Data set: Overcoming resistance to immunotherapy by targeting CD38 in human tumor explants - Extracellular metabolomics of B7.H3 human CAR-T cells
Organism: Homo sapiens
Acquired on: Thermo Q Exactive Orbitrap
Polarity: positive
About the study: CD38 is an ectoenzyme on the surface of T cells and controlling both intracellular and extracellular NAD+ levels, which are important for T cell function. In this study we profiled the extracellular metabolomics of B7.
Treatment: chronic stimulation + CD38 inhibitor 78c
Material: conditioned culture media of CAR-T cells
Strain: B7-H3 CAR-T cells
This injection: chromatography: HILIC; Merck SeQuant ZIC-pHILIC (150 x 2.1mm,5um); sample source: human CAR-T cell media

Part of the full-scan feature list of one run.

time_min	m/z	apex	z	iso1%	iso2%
8.96	114.055	8.1e6	1	7	-
8.98	132.066	4.5e8	1	5	1
8.98	500.179	2.5e6	1	26	-
9.00	90.055	4.7e7	1	4	-
9.02	129.066	5.9e7	1	5	1
9.02	164.092	3.8e6	1	10	-
9.02	94.062	2.8e6	-	-	-
9.02	291.119	2.7e6	-	-	-
9.04	309.129	2.3e7	1	12	2
9.04	217.130	9.3e6	1	9	-
9.04	83.060	4.1e6	1	6	-
9.06	176.092	2.2e7	1	8	-
9.06	229.130	1.1e7	1	12	-
9.06	364.121	2.8e6	-	-	-
9.08	120.066	1.1e7	-	-	-
9.10	104.071	2.7e6	-	-	-
9.11	391.102	4.3e7	1	13	3
9.11	297.057	2.2e7	1	10	8
9.11	386.146	1.8e7	1	13	4
9.11	203.053	1.7e7	1	7	-
9.11	390.106	1.0e7	-	-	-
9.11	307.026	1.0e7	1	5	4
9.11	407.076	6.9e6	-	-	-
9.11	234.077	5.3e6	1	10	4
9.11	385.150	3.8e6	-	-	-
9.11	495.076	3.4e6	-	-	-
9.11	319.039	2.8e6	-	-	-
9.11	306.030	2.5e6	-	-	-
9.17	84.044	2.3e7	-	-	-
9.21	169.059	5.1e7	1	5	-
9.21	229.118	2.7e7	1	12	-
9.21	146.093	2.1e7	-	-	-
9.21	101.071	9.7e6	-	-	-
9.21	151.048	7.2e6	1	7	-
9.21	152.032	4.3e6	-	-	-
9.23	185.033	4.0e6	-	-	-
9.27	84.044	5.2e7	1	5	-
9.27	101.071	1.7e7	1	4	-
9.29	147.077	1.1e9	1	0	1
9.29	130.050	8.8e8	1	0	1
9.29	148.080	6.2e7	1	2	1
9.29	131.053	4.8e7	1	2	-
9.29	171.077	2.4e7	1	8	-
9.29	148.074	8.0e6	1	8	-
9.29	102.055	3.9e6	-	-	-
9.29	249.108	3.6e6	-	-	-
9.29	191.040	3.1e6	-	-	-
9.29	146.082	3.1e6	-	-	-
9.31	177.124	2.6e6	-	-	-
9.32	147.081	5.6e6	-	-	-
9.34	101.071	1.1e7	-	-	-
9.34	130.054	4.7e6	-	-	-
9.36	130.045	5.2e6	-	-	-
9.38	118.086	4.6e6	-	-	-
9.38	128.071	3.1e6	-	-	-
9.38	130.046	2.8e6	-	-	-
9.40	104.107	4.6e7	-	-	-
9.40	126.022	3.0e6	-	-	-
9.42	116.034	5.1e6	1	5	-
9.44	133.061	8.8e7	1	4	1
9.44	87.055	6.5e6	1	4	-
9.44	118.086	4.9e6	-	-	-
9.44	268.103	2.7e6	1	9	-
9.46	250.092	2.3e6	1	12	-
9.48	155.043	1.3e7	1	5	-
9.48	423.111	2.9e6	1	16	-
9.50	90.055	3.7e6	-	-	-
9.52	177.025	2.3e6	-	-	-
9.54	104.071	4.8e6	-	-	-
9.56	118.086	5.6e6	-	-	-
9.56	144.066	2.8e6	-	-	-
9.57	104.107	3.7e8	-	-	-
9.59	203.114	1.6e7	1	8	-
9.59	227.114	1.6e7	1	10	-
9.59	132.102	1.5e7	-	-	-
9.63	104.103	4.1e6	-	-	-
9.65	114.091	3.8e6	-	-	-
9.65	180.087	3.8e6	1	8	44
9.65	76.039	2.8e6	-	-	-
9.67	104.107	5.8e8	1	6	-
9.67	162.076	2.8e7	1	6	1
9.67	110.071	5.2e6	-	-	-
9.69	144.066	5.2e6	1	6	-
9.71	118.061	5.9e6	1	5	-
9.73	132.102	1.7e7	-	-	-
9.73	76.039	4.5e6	-	-	-
9.75	106.050	4.4e7	1	4	1
9.75	83.060	3.7e6	1	5	-
9.75	175.071	3.3e6	1	7	-
9.75	88.039	2.9e6	-	-	-
9.77	102.055	5.9e6	-	-	-
9.77	247.140	4.8e6	1	14	-
9.77	104.110	3.3e6	-	-	-
9.77	309.129	2.4e6	-	-	-
9.79	242.077	3.2e7	1	10	1
9.79	84.044	1.0e7	-	-	-
9.83	291.119	2.3e6	1	12	-
9.84	130.050	1.1e8	1	5	1
9.84	102.055	1.2e7	-	-	-
9.84	154.074	6.7e6	-	-	-
9.84	171.076	4.3e6	1	10	-
9.84	164.074	2.4e6	-	-	-
9.86	148.061	3.3e8	1	6	1
9.86	265.112	5.0e7	1	13	1
9.86	184.073	2.5e7	1	6	-
9.86	84.044	1.5e7	1	5	-
9.86	144.048	5.9e6	-	-	-
9.88	113.071	2.9e6	1	7	-
9.88	192.024	2.6e6	1	8	-
9.90	176.103	5.1e7	1	7	1
9.90	159.077	4.2e7	1	6	1
9.90	122.071	1.4e7	-	-	-
9.90	198.085	6.0e6	1	6	-
9.90	83.060	3.1e6	-	-	-
9.94	114.091	4.2e6	-	-	-
9.94	267.107	2.3e6	-	-	-
9.96	125.071	2.3e6	1	7	-
9.98	132.102	1.3e7	-	-	-
10.02	88.039	4.2e6	-	-	-
10.02	220.082	4.1e6	1	10	-
10.02	178.009	2.3e6	-	-	-
10.04	134.045	2.8e7	1	5	1
10.06	199.044	5.2e6	1	4	-
10.15	277.151	1.1e7	1	12	-
10.17	310.113	4.7e6	1	14	2
10.27	276.119	1.1e7	1	11	2
10.27	120.066	4.2e6	1	5	-
10.29	166.071	1.3e8	1	6	1
10.46	230.066	3.9e6	1	9	-
10.50	118.086	5.4e6	1	7	-
10.54	263.013	2.0e7	1	5	8
10.54	278.987	3.5e6	1	7	13
10.54	128.071	2.4e6	-	-	-
10.56	241.031	1.7e8	1	6	9
10.56	249.045	3.7e6	-	-	-
10.56	114.091	3.4e6	-	-	-
10.56	155.082	2.8e6	1	7	-
10.56	235.092	2.4e6	1	10	-
10.60	104.107	2.8e6	-	-	-
10.60	172.133	2.4e6	-	-	-
10.62	83.060	2.6e6	-	-	-
10.73	416.861	3.6e6	1	6	2
10.77	128.034	1.2e7	1	6	1
10.77	247.140	5.1e6	1	10	-
10.77	172.024	2.9e6	1	7	-
10.89	166.071	4.9e6	-	-	-
11.08	337.172	3.8e8	1	13	2
11.08	441.145	6.0e6	1	17	-
11.08	319.161	5.4e6	1	13	-
11.08	175.119	2.5e6	-	-	-
11.10	335.156	5.3e6	1	12	46
11.14	130.050	2.5e6	-	-	-
11.20	132.102	7.4e6	-	-	-
11.22	175.144	9.8e6	1	8	-
11.22	128.071	2.7e6	1	8	-
11.30	83.060	2.6e6	-	-	-
11.32	233.124	1.1e7	1	9	-
11.35	203.150	3.8e7	1	8	-
11.37	156.077	3.6e6	-	-	-
11.43	430.099	2.5e6	1	13	7
11.51	277.103	3.3e6	1	11	2
11.55	370.074	2.8e6	1	10	8
11.57	442.147	2.7e6	1	19	3
11.63	304.162	6.9e6	1	11	1
11.63	177.087	3.1e6	1	8	-
11.73	309.166	9.3e6	1	13	-
11.73	205.155	2.8e6	1	10	-
12.19	189.160	5.1e6	1	9	-
12.51	116.071	3.7e7	1	6	1
12.51	133.097	3.5e7	1	0	1
12.53	115.087	1.1e7	1	5	-
12.71	161.129	4.3e6	-	-	-
12.86	161.129	1.2e7	1	8	1
13.18	132.102	6.7e6	1	6	-
13.34	130.086	1.0e7	-	-	-
13.34	177.087	7.7e6	1	7	-
13.40	132.102	6.3e6	-	-	-
13.44	129.102	2.5e6	1	8	3
13.46	118.086	3.5e6	-	-	-
13.50	155.127	5.1e6	-	-	-
13.54	212.095	1.6e7	-	-	-
13.54	148.116	1.1e7	1	6	-
13.54	84.081	5.1e6	1	6	-
13.56	147.113	1.6e8	1	6	-
13.56	130.086	8.5e7	1	6	-
13.56	129.102	4.4e6	1	6	-
13.56	118.086	3.3e6	-	-	-
13.56	191.077	3.0e6	1	7	-
13.56	358.201	2.7e6	1	17	8
13.62	155.127	6.4e6	-	-	-
13.64	137.104	3.2e6	-	-	-
13.66	132.102	5.2e6	-	-	-
13.70	118.086	3.5e6	-	-	-
13.70	128.071	2.5e6	-	-	-
13.76	101.071	5.5e6	1	5	-
13.85	130.098	4.3e6	-	-	-
13.99	175.108	2.9e6	-	-	-
14.01	116.071	7.8e6	-	-	-
14.01	197.101	7.3e6	-	-	-
14.01	175.111	7.1e6	-	-	-
14.01	175.059	2.3e6	-	-	-
14.03	158.093	1.2e7	1	6	-
14.03	371.212	6.4e6	1	14	-
14.03	175.129	3.1e6	-	-	-
14.09	175.119	1.1e9	1	7	-
14.09	219.109	3.8e6	1	11	-
14.09	523.343	2.9e6	-	-	-
14.09	70.065	2.4e6	1	7	-
14.10	176.116	1.5e7	-	-	-
14.10	130.098	1.3e7	1	5	-
14.12	349.230	1.9e7	-	-	-
14.12	175.125	4.4e6	-	-	-
14.12	127.098	4.2e6	-	-	-
14.12	386.207	4.0e6	1	17	6
14.12	175.056	2.4e6	-	-	-
14.16	185.127	9.4e6	-	-	-
14.18	175.112	6.9e6	-	-	-
14.37	100.087	2.5e6	-	-	-
14.41	175.113	2.4e6	-	-	-
14.53	189.135	1.5e7	1	9	-
14.69	118.086	5.0e6	1	6	-
14.87	118.086	5.0e6	-	-	-
15.42	171.113	3.1e6	-	-	-
16.06	172.133	2.5e6	-	-	-
16.49	132.102	7.7e6	-	-	-
16.49	172.133	2.4e6	-	-	-
16.99	128.954	2.5e6	-	-	-
17.07	132.102	6.6e6	-	-	-
17.23	165.087	5.6e6	-	-	-
17.51	165.087	1.8e7	1	6	1
17.72	128.948	2.5e6	-	-	-
17.80	128.954	5.8e8	-	-	-
17.80	274.910	1.6e8	-	-	-
17.80	340.882	8.7e7	-	-	-
17.80	380.874	5.5e7	-	-	-
17.80	446.846	3.7e7	1	6	-
17.80	552.811	1.8e7	1	6	-
17.80	570.847	1.0e7	1	8	4
17.80	508.847	9.7e6	-	-	-
17.80	676.811	6.2e6	-	-	-
17.80	614.811	6.2e6	-	-	-
17.80	636.793	6.1e6	1	9	5
17.80	592.803	6.0e6	1	9	6
17.80	658.775	5.2e6	-	-	-
17.80	130.958	4.0e6	-	-	-
17.80	782.775	3.2e6	-	-	-
17.80	720.775	3.1e6	1	10	-
17.80	906.777	3.0e6	-	-	-
17.80	764.738	2.4e6	-	-	-
17.84	234.918	1.8e8	-	-	-
17.84	398.885	2.8e6	-	-	-
17.84	276.914	2.5e6	-	-	-
17.86	168.946	6.9e7	-	-	-
17.86	486.865	1.1e7	1	6	4
17.86	464.883	7.8e6	1	7	4
17.86	654.829	7.1e6	-	-	-
17.86	632.847	6.7e6	1	8	5
17.86	380.900	5.4e6	1	7	-
17.86	698.792	5.1e6	1	9	-
17.86	128.958	4.9e6	-	-	-
17.86	800.812	3.9e6	1	14	-
17.86	275.914	3.8e6	-	-	-
17.86	760.793	2.5e6	1	17	-
17.88	318.900	2.6e7	-	-	-
17.88	402.882	2.0e7	1	6	-
17.88	208.939	1.9e7	-	-	-
17.88	424.864	1.8e7	-	-	-
17.88	252.928	1.3e7	1	2	-
17.88	186.222	1.2e7	1	13	-
17.88	296.918	1.1e7	-	-	-
17.88	314.903	9.8e6	-	-	-
17.88	358.892	9.1e6	1	4	-
17.88	548.866	5.8e6	-	-	-
17.88	526.884	5.7e6	1	8	-
17.88	420.867	4.4e6	-	-	-
17.88	128.948	4.3e6	-	-	-
17.88	212.936	4.0e6	-	-	-
17.88	354.895	3.3e6	-	-	-
17.88	130.159	2.7e6	-	-	-
17.88	804.758	2.6e6	-	-	-
17.90	530.829	7.7e6	-	-	-
17.91	486.839	2.0e7	-	-	-
17.91	592.829	7.8e6	1	9	-
17.91	129.957	6.8e6	-	-	-
17.91	738.812	4.6e6	1	12	-
17.91	235.921	4.5e6	-	-	-
17.91	822.794	3.8e6	1	12	-
17.91	341.885	3.3e6	-	-	-
17.91	128.950	2.9e6	-	-	-
17.91	236.922	2.3e6	-	-	-
17.93	716.830	5.0e6	-	-	-
17.93	128.959	4.1e6	-	-	-
17.93	884.794	3.0e6	-	-	-
17.97	124.087	3.8e6	-	-	-
18.03	128.956	5.9e6	-	-	-
18.05	128.959	3.3e6	-	-	-
18.05	124.087	2.4e6	-	-	-
18.18	290.884	7.7e6	1	3	7
18.18	356.856	3.7e6	1	4	6
18.18	396.849	2.3e6	1	5	7
18.20	160.901	1.1e7	-	-	-
18.20	250.892	1.1e7	1	2	7
18.20	184.920	4.9e6	1	1	7
18.22	144.928	4.4e7	1	1	7
18.22	162.900	2.3e6	-	-	-
18.24	306.858	3.1e6	1	3	14
18.26	266.866	4.9e6	1	2	15
18.28	78.956	4.4e6	-	-	-
18.30	200.894	2.6e6	-	-	-
18.32	160.901	2.5e7	1	1	14
18.32	282.840	3.2e6	1	2	21
18.38	176.875	9.3e6	1	1	23
18.38	94.930	5.6e6	-	-	-
18.40	250.051	2.8e6	1	7	-
18.54	128.954	4.7e6	-	-	-
18.72	128.954	7.3e6	-	-	-
18.86	128.954	8.3e6	1	1	1
19.04	128.954	5.7e6	-	-	-
19.26	343.145	9.7e6	2	28	-
19.40	130.159	2.4e6	-	-	-
19.52	175.119	4.3e6	-	-	-
19.82	212.095	1.4e7	1	7	1
19.82	171.113	2.9e6	-	-	-
19.84	132.102	6.3e6	1	6	-
19.84	118.086	5.1e6	-	-	-
19.84	172.133	2.3e6	-	-	-
19.92	221.125	3.7e6	-	-	-
19.92	128.954	3.2e6	-	-	-
